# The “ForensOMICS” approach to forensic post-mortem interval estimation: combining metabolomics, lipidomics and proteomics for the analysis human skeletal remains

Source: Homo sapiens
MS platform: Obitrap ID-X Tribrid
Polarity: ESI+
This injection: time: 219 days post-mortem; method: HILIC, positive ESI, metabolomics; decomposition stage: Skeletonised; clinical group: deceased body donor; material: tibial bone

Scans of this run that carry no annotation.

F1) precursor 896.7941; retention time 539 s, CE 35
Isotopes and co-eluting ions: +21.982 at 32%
m/z (Th)	Height
158.963	33.3
216.921	53.1
226.951	100.0
420.884	81.6
435.136	34.2
438.358	34.5
520.043	40.1
595.817	37.9
745.605	35.7
774.345	34.6

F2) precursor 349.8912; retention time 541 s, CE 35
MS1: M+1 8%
m/z (Th)	Height
90.976	100.0
149.071	14.9
151.186	13.5
212.057	12.6
281.904	28.9

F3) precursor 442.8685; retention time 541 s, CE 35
m/z (Th)	Height
84.882	19.6
90.976	50.8
117.090	100.0
125.999	20.7
175.132	38.3
233.174	36.1
365.445	19.6
401.720	22.0
403.920	20.3
404.954	20.9

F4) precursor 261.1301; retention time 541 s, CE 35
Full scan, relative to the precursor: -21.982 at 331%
m/z (Th)	Height
79.086	19.9
122.041	20.7
142.882	19.5
206.000	19.9
261.130	100.0

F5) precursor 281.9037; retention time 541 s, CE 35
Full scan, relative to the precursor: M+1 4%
m/z (Th)	Height
87.044	17.5
90.976	100.0
186.171	16.2
217.185	19.7
272.807	17.4

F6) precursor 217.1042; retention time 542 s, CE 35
m/z (Th)	Height
80.947	100.0
90.976	15.8
155.069	18.6
180.170	12.1
217.104	23.0

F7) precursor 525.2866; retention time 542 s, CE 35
m/z (Th)	Height
105.979	18.3
171.953	21.9
194.789	20.2
223.206	21.0
310.349	21.3
363.125	20.9
525.286	100.0

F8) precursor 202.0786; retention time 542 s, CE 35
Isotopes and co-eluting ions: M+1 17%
m/z (Th)	Height
70.065	7.9
98.060	10.9
115.086	6.8
139.937	3.6
143.081	6.2
157.108	4.2
202.077	100.0

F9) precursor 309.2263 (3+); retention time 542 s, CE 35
m/z (Th)	Height
173.453	32.9
173.462	100.0
202.341	21.0
402.747	26.2
424.961	20.5
467.218	22.5
487.057	24.7
868.914	23.7
894.351	22.5
901.919	20.8

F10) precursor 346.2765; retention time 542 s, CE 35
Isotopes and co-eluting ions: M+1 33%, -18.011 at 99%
m/z (Th)	Height
75.026	42.4
88.993	34.6
93.036	94.0
104.931	34.8
117.073	37.8
145.045	36.9
304.229	100.0

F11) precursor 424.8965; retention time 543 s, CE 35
m/z (Th)	Height
90.976	100.0
128.992	35.6
150.146	38.2
220.934	69.1
239.889	35.1
288.921	42.9

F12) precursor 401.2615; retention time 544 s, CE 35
m/z (Th)	Height
64.435	41.5
119.391	41.3
133.085	43.1
147.333	41.1
147.343	41.4
147.352	100.0
147.362	85.3
147.372	50.3
173.464	72.9
270.831	46.8

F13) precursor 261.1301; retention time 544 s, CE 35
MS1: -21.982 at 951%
m/z (Th)	Height
75.919	33.1
78.008	35.7
94.954	32.6
152.882	39.5
217.126	32.6
236.960	41.2
238.909	31.7
261.129	100.0

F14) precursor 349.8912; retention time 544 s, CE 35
m/z (Th)	Height
67.985	13.3
82.416	15.3
82.820	11.8
84.682	15.2
90.976	76.0
111.218	13.0
172.430	13.1
173.458	100.0
260.623	15.0

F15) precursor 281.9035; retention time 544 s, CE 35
m/z (Th)	Height
64.111	24.2
82.129	26.6
88.805	24.2
90.976	100.0
92.079	27.0
95.749	24.8
102.186	25.6
114.850	25.1
173.462	48.6
182.619	25.9

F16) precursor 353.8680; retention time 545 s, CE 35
m/z (Th)	Height
79.026	49.3
81.937	49.8
103.075	63.7
258.893	100.0
275.894	67.5
325.873	74.8
332.366	59.3

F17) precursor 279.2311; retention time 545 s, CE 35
m/z (Th)	Height
80.947	4.7
116.897	4.1
120.080	12.1
132.064	4.6
149.023	21.1
173.051	12.2
201.046	10.6
219.056	100.0
269.909	3.7

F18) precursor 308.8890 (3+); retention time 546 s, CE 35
m/z (Th)	Height
157.694	21.5
173.463	100.0
216.441	23.0
217.650	25.6
223.930	22.2
225.644	28.2
339.523	26.0
604.521	29.5
722.494	33.0
822.473	32.6

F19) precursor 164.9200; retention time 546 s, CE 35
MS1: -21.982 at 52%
m/z (Th)	Height
61.761	56.5
70.722	56.5
87.229	53.2
112.720	62.6
118.534	52.9
143.201	58.2
147.345	100.0
147.354	98.9
147.365	73.8
147.373	85.4

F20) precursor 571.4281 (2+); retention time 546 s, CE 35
m/z (Th)	Height
133.085	93.3
147.340	51.9
147.350	84.6
147.358	85.5
173.457	100.0
177.111	53.5
378.263	51.0
764.149	54.5
911.384	61.9
1080.708	54.0

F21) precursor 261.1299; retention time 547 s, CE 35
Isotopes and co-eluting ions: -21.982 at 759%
m/z (Th)	Height
96.125	25.8
98.924	28.8
157.144	36.9
261.130	100.0

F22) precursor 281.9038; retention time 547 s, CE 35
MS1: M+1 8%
m/z (Th)	Height
57.976	38.4
76.953	40.1
81.070	38.6
90.976	100.0
180.102	36.5
200.177	32.1

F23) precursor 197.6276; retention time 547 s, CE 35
m/z (Th)	Height
54.943	44.5
58.065	91.0
91.054	100.0
155.085	79.5
195.788	58.3

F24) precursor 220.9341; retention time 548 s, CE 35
m/z (Th)	Height
65.354	27.6
68.588	29.2
78.258	28.0
79.419	27.9
88.256	28.9
89.872	27.6
90.976	92.8
105.165	30.9
173.455	44.2
173.464	100.0

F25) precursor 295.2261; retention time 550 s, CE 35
m/z (Th)	Height
78.028	20.5
86.946	19.9
90.976	100.0
117.964	20.5
158.964	23.9
245.257	20.9

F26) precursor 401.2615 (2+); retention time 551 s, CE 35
m/z (Th)	Height
147.337	55.6
147.345	55.7
147.353	69.6
147.362	100.0
147.370	49.0
147.379	41.8
173.458	73.5
248.781	44.0
297.212	44.2
740.210	52.0

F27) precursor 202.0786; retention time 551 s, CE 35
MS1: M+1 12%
m/z (Th)	Height
98.004	3.2
98.059	4.3
102.091	3.3
115.086	4.1
137.926	3.6
143.081	4.0
178.816	3.1
202.077	100.0

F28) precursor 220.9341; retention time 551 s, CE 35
m/z (Th)	Height
55.814	20.9
63.923	21.4
68.630	20.8
80.259	18.1
88.225	18.4
90.976	84.3
111.139	23.9
145.650	22.0
173.460	100.0
182.639	20.8

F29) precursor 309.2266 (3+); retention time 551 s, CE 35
m/z (Th)	Height
125.972	25.8
169.053	28.4
173.463	100.0
235.734	26.2
251.330	32.5
382.664	26.1
398.959	25.4
410.716	29.4
755.360	29.4
852.221	27.4

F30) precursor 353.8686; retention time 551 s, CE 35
m/z (Th)	Height
82.884	42.2
87.043	49.9
103.075	87.5
203.869	50.8
253.102	43.2
258.893	100.0
303.006	48.3
307.862	59.5
325.873	51.1
343.389	49.9

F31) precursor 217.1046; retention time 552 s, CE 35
m/z (Th)	Height
80.947	100.0
150.918	16.9
155.070	23.0
175.086	16.1
217.104	57.4

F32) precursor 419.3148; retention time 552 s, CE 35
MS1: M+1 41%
m/z (Th)	Height
71.085	99.8
72.038	73.4
149.023	100.0
235.775	89.8
237.141	81.1
237.856	82.4
327.756	87.3
401.961	86.9

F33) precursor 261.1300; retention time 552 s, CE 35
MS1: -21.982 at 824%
m/z (Th)	Height
62.988	44.0
105.961	52.2
112.908	53.4
182.802	54.2
196.222	56.1
196.972	52.3
214.813	43.7
261.129	100.0

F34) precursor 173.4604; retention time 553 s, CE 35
m/z (Th)	Height
61.931	84.2
69.888	100.0
135.111	89.5
137.881	98.4
159.109	88.7

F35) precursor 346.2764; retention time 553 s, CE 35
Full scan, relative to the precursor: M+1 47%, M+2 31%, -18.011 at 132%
m/z (Th)	Height
68.896	34.3
75.026	64.8
93.036	92.3
117.072	62.8
304.229	100.0

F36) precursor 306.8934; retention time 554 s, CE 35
m/z (Th)	Height
90.976	100.0
112.934	24.0
115.142	23.6
125.992	24.2
196.894	30.4
219.172	31.3
255.880	87.0
283.875	30.7

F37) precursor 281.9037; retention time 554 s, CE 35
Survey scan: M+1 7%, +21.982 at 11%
m/z (Th)	Height
59.991	20.1
90.976	100.0
91.917	23.0
113.953	18.5
123.138	20.4
128.042	18.0

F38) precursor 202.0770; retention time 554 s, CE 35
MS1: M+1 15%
m/z (Th)	Height
55.347	3.1
59.179	3.5
64.615	3.2
118.646	3.0
173.459	21.5
202.077	100.0

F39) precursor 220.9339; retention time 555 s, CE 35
m/z (Th)	Height
61.377	32.1
61.487	42.0
70.873	32.7
74.404	38.1
90.976	100.0
148.538	35.2
173.456	73.8
181.534	35.3
194.777	34.1

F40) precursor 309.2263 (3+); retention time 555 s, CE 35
m/z (Th)	Height
173.463	100.0
199.221	22.8
257.875	38.4
263.898	26.3
267.887	25.5
340.643	23.5
394.340	28.9
410.160	24.9
659.087	22.9
829.651	26.0

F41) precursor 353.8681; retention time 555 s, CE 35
m/z (Th)	Height
87.044	77.7
98.012	46.6
103.075	61.0
106.026	52.0
230.898	64.5
258.893	91.8
275.897	68.0
325.873	100.0

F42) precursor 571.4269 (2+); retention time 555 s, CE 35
m/z (Th)	Height
133.085	100.0
147.350	84.3
147.359	69.9
147.370	75.3
173.459	84.7
226.090	57.4
435.767	54.9
514.098	54.8
988.229	55.4
1139.926	61.6

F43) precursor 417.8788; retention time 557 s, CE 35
m/z (Th)	Height
66.050	20.3
90.976	100.0
126.974	21.8
226.951	23.2
231.203	18.5
281.904	29.5
349.084	26.7
401.015	18.8

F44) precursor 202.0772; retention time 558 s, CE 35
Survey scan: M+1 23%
m/z (Th)	Height
66.062	3.1
102.091	5.3
190.840	3.2
195.116	3.8
202.077	100.0

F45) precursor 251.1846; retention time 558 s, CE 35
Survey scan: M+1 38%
m/z (Th)	Height
56.978	13.5
59.049	100.0
75.893	14.6
98.984	40.8
191.154	16.5
243.078	15.3

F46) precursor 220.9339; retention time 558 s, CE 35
m/z (Th)	Height
90.976	100.0
101.506	40.0
133.413	36.2
147.339	39.6
147.347	37.3
147.358	71.5
147.367	47.7
147.377	34.5
173.456	41.2
173.463	63.4

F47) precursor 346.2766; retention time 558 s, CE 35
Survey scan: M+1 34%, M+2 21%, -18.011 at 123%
m/z (Th)	Height
64.889	26.8
74.051	26.4
79.090	31.4
90.976	35.2
93.036	100.0
117.072	63.9
304.229	94.5
319.136	28.4
328.389	39.8
334.275	29.1

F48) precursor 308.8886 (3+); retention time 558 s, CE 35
m/z (Th)	Height
147.340	48.7
147.349	41.8
147.358	100.0
147.367	55.7
147.393	41.5
170.013	41.3
173.460	60.1
257.876	71.7
285.870	59.6
894.992	41.7

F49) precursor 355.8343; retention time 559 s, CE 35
m/z (Th)	Height
64.531	46.0
67.508	50.3
125.573	48.9
169.980	59.4
171.043	53.9
173.456	100.0
216.077	49.4
296.505	61.0

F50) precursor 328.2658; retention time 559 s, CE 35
m/z (Th)	Height
75.026	61.5
89.059	90.0
93.036	98.2
98.984	100.0
239.193	37.3

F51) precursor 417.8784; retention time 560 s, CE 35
m/z (Th)	Height
86.918	14.2
90.976	100.0
158.963	22.3
176.109	15.4
281.903	20.9
302.316	19.2
358.653	16.5

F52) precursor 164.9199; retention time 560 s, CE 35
m/z (Th)	Height
52.194	67.4
65.331	66.8
65.659	60.8
72.579	69.0
164.920	100.0

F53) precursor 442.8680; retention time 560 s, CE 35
m/z (Th)	Height
81.975	17.2
90.976	62.9
117.091	100.0
158.963	22.9
175.132	55.4
186.167	19.5
223.283	19.5
301.922	22.9
315.726	18.9
425.313	24.9

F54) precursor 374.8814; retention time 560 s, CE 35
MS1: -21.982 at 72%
m/z (Th)	Height
90.976	100.0
99.043	26.5
106.034	28.0
145.880	25.3
153.143	29.8
241.773	24.6
275.233	29.6
285.311	25.0

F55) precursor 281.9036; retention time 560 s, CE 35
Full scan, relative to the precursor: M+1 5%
m/z (Th)	Height
90.976	100.0
95.034	20.2
196.180	21.7
249.016	21.4

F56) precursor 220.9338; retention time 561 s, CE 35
m/z (Th)	Height
90.976	100.0
92.983	30.7
134.082	27.8
160.168	27.4

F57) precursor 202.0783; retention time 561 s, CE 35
m/z (Th)	Height
73.926	3.4
91.876	3.8
119.060	3.7
140.007	3.4
202.077	100.0

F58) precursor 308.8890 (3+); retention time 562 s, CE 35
m/z (Th)	Height
157.851	14.4
173.454	19.5
173.463	100.0
280.911	14.5
296.105	15.7
405.774	16.0
603.069	13.7
681.898	14.4
818.089	13.8
882.843	13.9

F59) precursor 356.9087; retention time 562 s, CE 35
m/z (Th)	Height
61.056	21.8
90.976	100.0
94.118	22.2
106.870	25.8
113.913	26.0
220.933	62.8
271.341	26.4
288.921	34.5

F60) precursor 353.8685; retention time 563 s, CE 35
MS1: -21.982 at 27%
m/z (Th)	Height
60.066	47.6
87.044	66.8
141.038	59.4
258.894	93.6
290.778	59.7
325.873	100.0
